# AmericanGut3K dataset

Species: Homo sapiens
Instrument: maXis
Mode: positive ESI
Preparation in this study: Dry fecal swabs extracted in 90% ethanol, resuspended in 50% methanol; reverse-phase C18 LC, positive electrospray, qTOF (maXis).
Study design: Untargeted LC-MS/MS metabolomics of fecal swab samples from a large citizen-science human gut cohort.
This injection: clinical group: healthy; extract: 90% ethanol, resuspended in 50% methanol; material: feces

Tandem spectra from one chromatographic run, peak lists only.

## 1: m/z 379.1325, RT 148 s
peak 379.1343 / 100; peak 377.1412 / 74; peak 319.1375 / 11; peak 277.0978 / 10; peak 251.0772 / 8; peak 321.1208 / 7; peak 321.1425 / 7; peak 249.0406 / 5; peak 177.0444 / 5; peak 263.1206 / 5; peak 221.0703 / 4; peak 207.0559 / 4; peak 361.1573 / 4; peak 335.1342 / 4

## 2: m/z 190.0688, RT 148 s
peak 190.0681 / 100; peak 161.0649 / 24; peak 139.0517 / 12; peak 148.0523 / 11; peak 163.0300 / 9; peak 165.9908 / 7; peak 155.0651 / 6; peak 85.0291 / 5; peak 145.0160 / 4; peak 75.0234 / 4

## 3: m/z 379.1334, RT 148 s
peak 377.1446 / 100; peak 379.1358 / 62; peak 319.1381 / 24; peak 207.0510 / 6; peak 251.0820 / 5; peak 306.1545 / 5; peak 377.0813 / 4; peak 177.0491 / 4; peak 177.1167 / 4; peak 261.1346 / 4; peak 171.1393 / 4; peak 233.0650 / 4; peak 111.0454 / 4; peak 160.8232 / 4

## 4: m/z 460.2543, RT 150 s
peak 460.2549 / 100; peak 178.0863 / 64; peak 161.0624 / 13; peak 143.0510 / 13; peak 458.7506 / 11; peak 120.0801 / 8; peak 115.0514 / 8; peak 199.0944 / 7; peak 195.1154 / 5; peak 289.1029 / 5; peak 181.0484 / 5; peak 223.0507 / 5; peak 400.1018 / 5; peak 439.0634 / 5

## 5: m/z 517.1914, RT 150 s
peak 437.2333 / 100; peak 438.2312 / 22; peak 131.0713 / 9; peak 225.0161 / 8; peak 366.9389 / 7; peak 391.2172 / 7; peak 499.2281 / 7; peak 439.2507 / 7; peak 500.6762 / 7; peak 184.0349 / 6; peak 321.1436 / 6; peak 161.1021 / 6; peak 433.7090 / 6; peak 489.0330 / 6

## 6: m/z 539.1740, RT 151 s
peak 539.1732 / 100; peak 419.2286 / 25; peak 537.1998 / 7; peak 283.1146 / 7; peak 459.2213 / 6; peak 243.1211 / 5; peak 420.2238 / 5; peak 82.9658 / 4; peak 153.0930 / 4; peak 310.1031 / 4; peak 398.3529 / 4; peak 136.0019 / 4; peak 325.1209 / 4; peak 129.1037 / 3

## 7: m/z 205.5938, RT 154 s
peak 183.0797 / 100; peak 161.0660 / 66; peak 189.0443 / 33; peak 139.0519 / 18; peak 163.0285 / 18; peak 145.0188 / 16; peak 181.0394 / 11; peak 184.0849 / 7; peak 196.0896 / 7; peak 190.0529 / 6; peak 144.1546 / 5; peak 165.0306 / 4; peak 182.8971 / 4; peak 183.0254 / 4

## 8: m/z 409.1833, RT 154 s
peak 407.1889 / 100; peak 409.1842 / 22; peak 349.1820 / 11

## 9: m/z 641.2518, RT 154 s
peak 371.2278 / 100; peak 133.0859 / 29; peak 89.0600 / 23; peak 177.1136 / 16; peak 271.0306 / 14; peak 372.2328 / 12; peak 156.0122 / 10; peak 221.1390 / 4; peak 272.0343 / 4; peak 373.2327 / 3; peak 283.1724 / 3; peak 327.2043 / 3

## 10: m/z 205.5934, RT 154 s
peak 183.0793 / 100; peak 161.0671 / 100; peak 189.0447 / 60; peak 163.0293 / 48; peak 139.0534 / 45; peak 145.0165 / 27; peak 143.0010 / 11; peak 187.0339 / 9; peak 102.1227 / 8; peak 195.0006 / 8; peak 181.0382 / 8; peak 162.0720 / 7; peak 89.9608 / 7; peak 126.0459 / 7

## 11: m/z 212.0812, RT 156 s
peak 212.0807 / 100; peak 161.0649 / 35; peak 183.0779 / 25; peak 139.0515 / 10; peak 107.0730 / 7; peak 163.0251 / 7; peak 117.0377 / 6; peak 147.0387 / 6; peak 152.0580 / 6; peak 168.0588 / 5; peak 135.0133 / 4; peak 105.0370 / 4; peak 200.0129 / 4; peak 177.0485 / 4

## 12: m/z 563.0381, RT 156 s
peak 481.2627 / 100; peak 293.0124 / 96; peak 271.0301 / 14; peak 156.0128 / 14; peak 294.0199 / 14; peak 482.2561 / 13; peak 295.0076 / 9; peak 385.1705 / 7; peak 407.7532 / 5; peak 483.2550 / 5; peak 543.1672 / 5; peak 349.0984 / 5; peak 326.9865 / 5; peak 483.1153 / 5
